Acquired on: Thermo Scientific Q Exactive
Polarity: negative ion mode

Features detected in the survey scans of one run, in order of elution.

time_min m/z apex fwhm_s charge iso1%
1.04 183.037 3.5e5 3 - -
1.08 171.139 3.6e5 19 1 11
1.08 239.059 2.4e5 11 - -
1.08 143.107 5.2e5 18 1 9
1.08 115.076 3.4e5 15 1 8
1.08 129.092 2.2e5 15 - -
1.39 356.171 1.7e5 56 - -
1.42 95.952 3.5e5 56 - -
1.42 221.104 1.2e5 80 - -
1.45 208.934 4.3e5 51 - -
1.46 300.968 1.7e5 54 - -
1.51 210.931 1.7e5 49 - -
1.53 235.953 3.6e5 45 - -
1.67 278.000 1.3e5 46 - -
1.68 250.981 1.6e5 49 - -
1.72 112.955 1.8e5 55 - -
1.72 78.919 1.2e5 58 - -
1.76 196.994 2.9e5 42 - -
1.76 80.917 1.3e5 59 - -
1.81 154.947 1.7e5 45 - -
1.84 172.958 3.0e5 47 - -
1.91 207.994 1.6e5 12 - -
1.93 199.996 1.4e5 10 2 21
1.93 300.140 1.4e5 9 2 35
1.93 281.132 1.2e5 7 - -
1.94 98.949 4.5e5 11 - -
1.94 489.277 3.0e5 13 1 33
1.94 222.093 1.8e5 7 2 19
1.94 498.930 1.7e5 10 - -
1.94 307.129 1.7e5 10 - -
1.94 100.946 1.5e5 11 - -
1.95 268.041 2.0e5 9 - -
1.95 258.103 1.5e5 9 - -
1.96 301.093 2.2e5 7 2 29
1.96 500.102 2.1e5 9 1 27
1.96 221.085 1.5e5 7 2 23
1.97 259.111 5.8e5 7 2 24
1.97 295.129 5.4e5 7 2 31
1.97 302.138 2.0e5 7 - -
1.97 321.043 6.5e5 13 1 18
1.98 280.117 3.7e5 6 2 27
2.00 308.137 7.6e5 7 2 32
2.00 288.122 6.2e5 8 - -
2.00 435.957 1.2e5 11 - -
2.00 220.968 2.7e5 13 - -
2.00 307.111 2.5e5 11 2 34
2.00 287.114 2.5e5 8 2 38
2.00 300.122 1.8e5 7 2 41
2.01 289.130 7.4e5 7 2 32
2.01 294.122 1.9e5 9 2 26
2.01 563.255 1.2e5 5 1 27
2.02 465.304 3.0e5 10 1 38
2.02 421.226 2.3e5 10 1 24
2.02 294.104 2.1e5 7 2 31
2.02 288.623 2.0e5 7 - -
2.02 266.101 1.6e5 6 2 29
2.02 317.143 1.4e5 9 2 44
2.03 485.282 7.2e5 9 1 31
2.03 217.976 6.8e5 14 - -
2.03 295.111 6.4e5 9 2 34
2.03 315.127 6.0e5 6 2 33
2.03 309.127 4.9e5 11 2 31
2.03 309.174 2.4e5 9 - -
2.03 218.979 2.4e5 12 - -
2.03 239.997 2.3e5 17 - -
2.03 315.109 1.9e5 10 2 34
2.03 302.101 1.9e5 13 - -
2.03 327.180 1.8e5 9 - -
2.03 302.119 1.5e5 12 2 43
2.03 497.184 1.4e5 10 1 32
2.03 243.033 1.4e5 12 - -
2.03 303.629 1.3e5 10 - -
2.03 215.997 1.3e5 14 - -
2.03 353.200 1.2e5 8 - -
2.03 216.994 3.0e5 6 2 17
2.04 280.040 3.3e5 6 2 23
2.05 301.130 5.1e5 10 2 33
2.05 481.299 2.9e5 8 1 30
2.05 310.135 2.9e5 9 2 31
2.05 201.023 2.6e5 12 - -
2.05 316.135 7.8e5 9 2 37
2.05 267.109 4.0e5 6 2 22
2.05 250.145 3.9e5 10 - -
2.05 307.064 2.0e5 10 - -
2.05 200.986 1.3e5 16 - -
2.06 303.127 3.9e5 9 - -
2.06 301.112 1.2e5 10 - -
2.06 267.098 1.5e5 7 2 31
2.06 224.062 1.4e5 5 2 24
2.07 316.117 2.8e5 12 2 35
2.07 249.149 1.4e5 8 - -
2.07 289.122 1.4e5 9 - -
2.07 535.271 1.4e5 9 - -
2.07 268.106 1.3e5 7 2 26
2.07 315.136 1.3e5 9 - -
2.07 308.119 8.7e5 8 2 34
2.09 323.124 2.8e5 7 - -
2.09 283.110 2.2e5 7 - -
2.09 653.300 1.6e5 7 1 42
2.11 297.127 7.2e5 18 - -
2.11 246.075 3.1e5 8 2 26
2.11 299.630 2.4e5 6 2 38
2.11 304.135 2.4e5 9 2 30
2.11 537.324 1.8e5 8 1 36
2.11 318.011 1.4e5 5 2 30
2.11 866.505 8.5e5 6 1 38
2.11 321.174 4.9e5 6 1 16
2.11 324.634 1.6e5 8 - -
2.11 263.583 1.5e5 5 2 31
2.12 230.013 1.7e5 9 - -
2.12 230.997 1.6e5 13 - -
2.13 497.294 2.4e5 8 - -
2.13 471.149 1.6e5 6 - -
2.13 247.082 3.5e5 5 2 25
2.13 317.212 1.7e5 6 1 26
2.13 105.920 1.5e5 15 - -
2.13 380.104 1.2e5 5 2 41
2.14 324.132 4.1e5 8 - -
2.14 294.627 2.2e5 5 - -
2.14 284.606 1.5e5 5 - -
2.14 761.216 1.4e5 5 1 41
2.14 841.500 2.8e5 7 1 46
2.14 268.997 2.7e5 8 - -
2.14 287.619 2.3e5 4 - -
2.14 224.997 1.3e5 10 - -
2.14 289.111 1.3e5 9 2 33
2.15 839.486 3.5e5 6 1 57
2.15 229.958 3.3e5 21 - -
2.15 243.992 2.7e5 13 - -
2.15 315.196 1.8e5 6 1 25
2.15 560.235 1.3e5 6 - -
2.15 280.612 7.8e5 6 2 33
2.15 223.134 6.0e5 7 - -
2.15 297.243 1.8e5 6 1 24
2.15 290.585 1.7e5 4 - -
2.15 553.319 1.5e5 10 - -
2.16 269.212 2.0e5 5 - -
2.16 229.181 1.6e5 5 - -
2.16 373.180 1.4e5 5 1 23
2.16 495.278 1.9e5 7 1 31
2.17 290.083 4.2e5 6 - -
2.17 257.176 3.1e5 5 1 16
2.17 297.629 2.4e5 10 - -
2.17 183.175 1.8e5 5 - -
2.17 434.238 1.5e5 5 1 41
2.18 303.109 7.9e5 6 2 34
2.18 281.620 2.5e5 5 - -
2.18 217.017 2.3e5 8 - -
2.18 430.205 1.5e5 4 1 45
2.18 277.598 1.5e5 6 - -
2.20 307.627 4.3e5 8 2 33
2.20 293.612 2.8e5 11 - -
2.20 209.118 2.5e5 5 - -
2.20 451.273 1.9e5 4 1 23
2.20 369.980 1.4e5 5 - -
2.20 225.133 1.2e5 5 2 27
2.20 203.002 2.7e5 8 - -
2.20 304.117 2.6e5 16 2 40
2.20 551.268 2.4e5 7 - -
2.20 497.167 2.3e5 5 1 32
2.20 317.125 1.8e5 17 2 33
2.20 315.624 1.6e5 13 - -
2.20 249.077 1.3e5 4 2 27
2.21 255.088 1.2e5 4 2 29
2.22 207.102 1.3e5 6 - -
2.22 354.174 1.2e5 6 - -
2.22 241.072 2.2e5 6 2 25
2.22 239.129 2.1e5 6 - -
2.23 299.612 1.5e5 17 - -
2.25 513.288 2.4e5 14 1 32
2.26 221.083 2.9e5 5 2 26
2.26 475.180 2.3e5 7 - -
2.27 301.627 3.5e5 8 - -
2.29 430.332 2.8e5 5 1 32
2.29 440.316 1.3e5 5 - -
2.29 302.128 1.2e5 9 - -
2.30 308.635 5.2e5 7 2 37
2.30 300.619 3.6e5 14 2 35
2.30 473.164 3.5e5 7 1 28
2.30 181.087 2.3e5 10 - -
2.30 665.314 1.9e5 6 - -
2.30 426.301 1.9e5 4 - -
2.30 271.228 1.6e5 5 - -
2.30 512.266 1.5e5 5 - -
2.30 769.502 7.6e5 6 1 46
2.30 277.145 2.6e5 9 - -
2.30 416.317 2.1e5 5 1 42
2.30 394.332 2.0e5 5 - -
2.30 275.593 1.4e5 5 - -
2.30 137.024 1.3e5 7 - -
2.30 291.125 1.2e5 8 - -
2.31 396.348 8.1e5 5 1 28
2.31 171.012 2.7e5 5 - -
2.31 402.300 2.3e5 6 1 36
2.31 232.024 1.2e5 4 - -
2.32 328.431 2.1e5 3 - -
2.32 771.510 1.2e5 6 - -
2.33 339.217 3.3e5 4 1 18
2.33 525.252 2.1e5 4 1 32
2.33 473.257 1.8e5 3 - -
